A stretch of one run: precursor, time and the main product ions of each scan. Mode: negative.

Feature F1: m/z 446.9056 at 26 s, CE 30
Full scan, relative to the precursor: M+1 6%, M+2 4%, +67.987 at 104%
strong (>30%): 174.956
medium (5-30%): 242.943
weak (<5%): 86.040 146.961 241.170 336.316 366.103 444.750

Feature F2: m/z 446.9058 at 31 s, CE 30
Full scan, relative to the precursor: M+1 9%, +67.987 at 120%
strong (>30%): 174.956
medium (5-30%): 242.944
weak (<5%): 146.961 175.918

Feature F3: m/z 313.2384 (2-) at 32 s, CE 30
strong (>30%): 126.905 313.239
medium (5-30%): 75.008 148.803 148.810 148.817 148.824 148.831 148.838 148.845 148.851 148.858 173.487 176.900 183.139 201.113 255.233 295.227
weak (<5%): 221.140 226.753 323.285 323.657

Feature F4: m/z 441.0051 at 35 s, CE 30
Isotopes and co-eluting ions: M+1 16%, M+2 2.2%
strong (>30%): 126.904

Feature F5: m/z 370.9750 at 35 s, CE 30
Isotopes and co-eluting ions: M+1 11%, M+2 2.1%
strong (>30%): 126.905

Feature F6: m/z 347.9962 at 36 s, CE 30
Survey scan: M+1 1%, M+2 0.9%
strong (>30%): 126.905

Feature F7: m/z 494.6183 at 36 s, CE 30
strong (>30%): 126.905 180.066
medium (5-30%): 163.040
weak (<5%): 93.034 114.123 217.800 226.813 250.299 252.008 326.728 339.808

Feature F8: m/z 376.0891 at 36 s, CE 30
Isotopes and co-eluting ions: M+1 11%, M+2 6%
strong (>30%): 126.905
medium (5-30%): 112.985
weak (<5%): 77.963 107.029 111.020 114.056 118.051 130.087 150.056 152.035 242.080

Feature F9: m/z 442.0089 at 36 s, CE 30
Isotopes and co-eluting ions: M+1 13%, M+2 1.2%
strong (>30%): 126.905
medium (5-30%): 128.035

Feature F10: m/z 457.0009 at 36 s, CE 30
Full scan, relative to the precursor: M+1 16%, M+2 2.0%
strong (>30%): 126.905

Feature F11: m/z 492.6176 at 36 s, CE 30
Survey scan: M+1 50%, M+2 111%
strong (>30%): 126.905 167.035
medium (5-30%): 80.888 84.064 109.067 153.990 168.038 177.040 180.224 313.234

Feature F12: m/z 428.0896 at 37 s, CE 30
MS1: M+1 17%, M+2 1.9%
strong (>30%): 112.985
medium (5-30%): 113.989

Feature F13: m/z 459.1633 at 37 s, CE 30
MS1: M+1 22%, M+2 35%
strong (>30%): 145.062
medium (5-30%): 127.051
weak (<5%): 109.041 128.035

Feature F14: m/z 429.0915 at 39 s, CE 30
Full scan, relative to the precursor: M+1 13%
strong (>30%): 112.985
medium (5-30%): 113.989 114.990 115.040
weak (<5%): 114.056

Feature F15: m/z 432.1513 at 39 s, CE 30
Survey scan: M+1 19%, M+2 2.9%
strong (>30%): 118.050

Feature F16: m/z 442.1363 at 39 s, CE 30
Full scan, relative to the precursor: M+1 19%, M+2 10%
strong (>30%): 126.905 128.035

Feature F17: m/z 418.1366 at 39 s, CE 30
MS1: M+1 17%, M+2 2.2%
strong (>30%): 104.035

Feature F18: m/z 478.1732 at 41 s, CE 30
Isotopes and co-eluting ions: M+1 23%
strong (>30%): 164.072
medium (5-30%): 147.045 164.039

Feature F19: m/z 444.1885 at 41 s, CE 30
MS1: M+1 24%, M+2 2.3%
strong (>30%): 130.087
medium (5-30%): 128.960 129.056 130.051
weak (<5%): 112.985 130.059 151.040

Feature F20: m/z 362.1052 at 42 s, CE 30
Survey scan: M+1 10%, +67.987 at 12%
strong (>30%): 167.035
medium (5-30%): 108.022 118.051 151.040 152.043 153.044 154.047
weak (<5%): 104.035 112.985 126.905 152.011 194.082 240.136 272.161

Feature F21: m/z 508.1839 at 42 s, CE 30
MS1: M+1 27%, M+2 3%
strong (>30%): 194.082
weak (<5%): 123.045 194.046

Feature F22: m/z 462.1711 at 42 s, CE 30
strong (>30%): 147.066 148.044 148.069
medium (5-30%): 145.061 147.030 234.061
weak (<5%): 89.024 112.985 146.045 146.082 174.041

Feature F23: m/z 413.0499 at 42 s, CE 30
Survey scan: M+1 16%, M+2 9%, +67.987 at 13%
strong (>30%): 167.035
medium (5-30%): 145.062 329.088
weak (<5%): 148.821 148.833 148.844

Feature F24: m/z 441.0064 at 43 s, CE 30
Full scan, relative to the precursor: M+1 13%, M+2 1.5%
strong (>30%): 126.905

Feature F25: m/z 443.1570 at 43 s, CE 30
strong (>30%): 128.959 129.056
medium (5-30%): 112.985 126.905 128.035
weak (<5%): 167.035

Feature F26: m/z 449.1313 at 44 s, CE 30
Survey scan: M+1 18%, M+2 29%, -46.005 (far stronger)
strong (>30%): 135.030
medium (5-30%): 75.009
weak (<5%): 89.024 112.985 329.233

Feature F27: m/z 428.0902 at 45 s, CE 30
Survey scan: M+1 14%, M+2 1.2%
strong (>30%): 112.985
medium (5-30%): 113.989 114.056
weak (<5%): 154.062

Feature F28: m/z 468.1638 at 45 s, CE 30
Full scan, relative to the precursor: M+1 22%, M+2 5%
strong (>30%): 154.062
weak (<5%): 137.036

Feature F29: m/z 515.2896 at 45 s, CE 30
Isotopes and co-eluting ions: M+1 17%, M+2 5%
strong (>30%): 515.288
weak (<5%): 167.035 201.113

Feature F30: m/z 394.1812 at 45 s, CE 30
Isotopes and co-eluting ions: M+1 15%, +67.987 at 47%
strong (>30%): 78.959 154.062 186.121
medium (5-30%): 84.061 91.993 96.969 113.972 154.085 185.118 219.078 334.078 349.275 376.092 384.667

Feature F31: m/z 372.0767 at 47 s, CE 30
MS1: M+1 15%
strong (>30%): 145.062 167.035 168.039 183.839 283.231 363.844

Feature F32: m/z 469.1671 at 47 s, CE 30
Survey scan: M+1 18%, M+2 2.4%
strong (>30%): 154.062 155.065
medium (5-30%): 155.059
weak (<5%): 93.045 112.985 128.072 137.036

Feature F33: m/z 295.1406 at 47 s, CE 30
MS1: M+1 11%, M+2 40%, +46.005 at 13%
strong (>30%): 89.024 148.813 148.822 148.831 148.841 148.849 154.062
medium (5-30%): 126.959 131.071 138.174 148.859 148.868 171.103 185.836

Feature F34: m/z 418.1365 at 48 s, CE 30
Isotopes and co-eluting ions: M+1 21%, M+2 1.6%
strong (>30%): 104.035
weak (<5%): 254.176 272.187 372.274

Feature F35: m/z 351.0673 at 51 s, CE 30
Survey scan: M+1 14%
strong (>30%): 112.986 115.040 151.040 179.889 220.238 263.998 275.888

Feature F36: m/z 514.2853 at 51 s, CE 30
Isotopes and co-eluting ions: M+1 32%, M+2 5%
strong (>30%): 514.284
weak (<5%): 146.046 154.062 200.129 330.234

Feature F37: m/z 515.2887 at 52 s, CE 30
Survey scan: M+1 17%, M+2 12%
strong (>30%): 515.287
weak (<5%): 94.923 112.985 118.089 126.109 154.062 157.992 201.112 280.895 331.385 447.134 482.197

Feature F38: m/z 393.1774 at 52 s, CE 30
strong (>30%): 78.959 96.969
medium (5-30%): 185.118 333.077 361.071 375.087
weak (<5%): 89.024 162.088 169.122 308.343

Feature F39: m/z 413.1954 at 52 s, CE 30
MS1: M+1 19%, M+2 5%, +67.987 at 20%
strong (>30%): 329.233
medium (5-30%): 171.103 211.134 229.144
weak (<5%): 139.112

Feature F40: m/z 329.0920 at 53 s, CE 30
strong (>30%): 171.103 211.134 229.145
medium (5-30%): 99.081 127.113 139.113 167.035 183.139 199.134 201.113 293.212 311.223
weak (<5%): 125.097 129.092 155.108 155.144 157.123 167.144 193.123 209.118

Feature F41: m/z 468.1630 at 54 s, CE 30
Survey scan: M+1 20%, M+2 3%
strong (>30%): 154.062
weak (<5%): 93.046 137.035

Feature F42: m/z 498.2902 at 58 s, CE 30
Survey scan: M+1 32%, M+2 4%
strong (>30%): 498.289
weak (<5%): 173.484

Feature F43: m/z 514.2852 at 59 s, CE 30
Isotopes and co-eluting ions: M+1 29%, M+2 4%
strong (>30%): 100.933 514.284
medium (5-30%): 158.975
weak (<5%): 128.948 201.126 246.780

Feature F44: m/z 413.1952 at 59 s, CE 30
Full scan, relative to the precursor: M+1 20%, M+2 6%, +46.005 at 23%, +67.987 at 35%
strong (>30%): 329.233
medium (5-30%): 171.102 211.133
weak (<5%): 102.947 229.145 337.377

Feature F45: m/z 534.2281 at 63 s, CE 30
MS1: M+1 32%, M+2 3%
strong (>30%): 100.933 158.975

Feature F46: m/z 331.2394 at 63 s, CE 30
strong (>30%): 154.062 171.103 201.113 313.239 329.233
medium (5-30%): 127.113 129.092 155.107 157.123 172.106 195.140 199.134 202.117 203.118 211.134 213.140 213.151 215.129 229.145 277.219 295.229 311.223

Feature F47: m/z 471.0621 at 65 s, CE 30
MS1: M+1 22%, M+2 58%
strong (>30%): 112.985 203.006 234.047 295.724 297.896 313.000 369.263 395.084

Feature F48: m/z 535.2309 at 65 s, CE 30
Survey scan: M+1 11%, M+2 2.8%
strong (>30%): 100.933 101.934 158.975
medium (5-30%): 159.975
weak (<5%): 84.008 96.905 185.118 224.252

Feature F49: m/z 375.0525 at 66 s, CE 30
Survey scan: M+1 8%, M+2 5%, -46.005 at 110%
strong (>30%): 78.959 96.992 155.014 175.021 231.013 309.041 329.047
medium (5-30%): 80.876 102.956 129.063 133.012 137.915 137.998 143.867 152.984 175.150 201.134 211.006

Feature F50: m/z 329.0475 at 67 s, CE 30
strong (>30%): 171.103 199.134 201.113 211.134 229.144 293.212 311.223
medium (5-30%): 99.081 127.113 129.092 139.113 155.014 155.108 167.035 169.123 181.123 183.139 193.123 197.118 211.006 231.013 275.202

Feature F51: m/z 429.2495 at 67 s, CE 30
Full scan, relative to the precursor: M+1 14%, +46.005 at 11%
strong (>30%): 148.814 148.822 148.832 148.842 148.850 148.860
medium (5-30%): 79.026 140.838 148.867 148.886 203.092 363.323

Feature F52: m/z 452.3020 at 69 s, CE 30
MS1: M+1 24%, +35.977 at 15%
strong (>30%): 79.060 105.097 107.089 192.782 210.758 236.831 262.104 319.923 406.267 432.835

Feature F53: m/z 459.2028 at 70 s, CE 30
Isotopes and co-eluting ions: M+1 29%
strong (>30%): 92.985 94.091 102.956 103.067 121.985 172.158 323.835 423.289 431.799

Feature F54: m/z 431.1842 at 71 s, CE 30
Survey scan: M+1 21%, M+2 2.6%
strong (>30%): 311.223 355.168 385.179 395.243
medium (5-30%): 96.969 100.933 109.140 253.909 256.884 293.213

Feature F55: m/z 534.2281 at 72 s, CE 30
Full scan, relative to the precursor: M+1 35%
strong (>30%): 100.933 158.975
weak (<5%): 189.941 221.788 249.186 269.926 317.762 321.891 382.439 386.878 501.334

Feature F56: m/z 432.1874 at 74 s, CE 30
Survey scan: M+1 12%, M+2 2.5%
strong (>30%): 91.094 92.897 195.891 223.231 260.792 280.263 311.222 312.226 356.171 386.180 402.389

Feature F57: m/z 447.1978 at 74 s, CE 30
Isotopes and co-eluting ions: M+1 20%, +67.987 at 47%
strong (>30%): 112.985 174.956 311.223
medium (5-30%): 163.953 200.791 233.116 242.944 253.205 258.765 293.212 332.723 333.204 379.211

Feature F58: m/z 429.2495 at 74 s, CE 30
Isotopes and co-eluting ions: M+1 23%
strong (>30%): 148.816 148.825 148.834 148.844 148.853
medium (5-30%): 148.862 259.953 264.072 335.743 392.968

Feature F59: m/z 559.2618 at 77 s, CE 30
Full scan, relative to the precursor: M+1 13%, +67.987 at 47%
strong (>30%): 423.286
medium (5-30%): 145.061 405.275 475.267
weak (<5%): 107.962 127.051 141.093 202.876 423.254

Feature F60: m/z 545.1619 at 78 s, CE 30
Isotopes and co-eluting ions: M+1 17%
strong (>30%): 100.933 158.975
medium (5-30%): 119.098 122.870 144.005 221.914 273.874 331.885 365.282 406.863 464.298

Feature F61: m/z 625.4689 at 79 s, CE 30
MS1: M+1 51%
strong (>30%): 313.238
medium (5-30%): 311.223
weak (<5%): 183.139 295.228 303.274

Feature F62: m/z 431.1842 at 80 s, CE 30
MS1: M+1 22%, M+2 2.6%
strong (>30%): 96.970 152.995 210.096 272.982 311.221 355.168 385.178
medium (5-30%): 180.137 272.235 335.736

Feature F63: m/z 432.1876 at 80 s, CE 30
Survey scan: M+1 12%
strong (>30%): 78.997 217.782 274.334 295.818 311.077 313.239 330.149 370.795 388.095

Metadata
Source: Helicoverpa armigera
Mass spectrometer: Thermo Fusion Tribrid Orbitrap
Time: early response (0.5-6 h)
Method: negative mode
Medium: artificial diet
Treatment: artificial diet with rCanPI-7 protease inhibitor
Material: whole larvae
Run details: sample source: Early
Study: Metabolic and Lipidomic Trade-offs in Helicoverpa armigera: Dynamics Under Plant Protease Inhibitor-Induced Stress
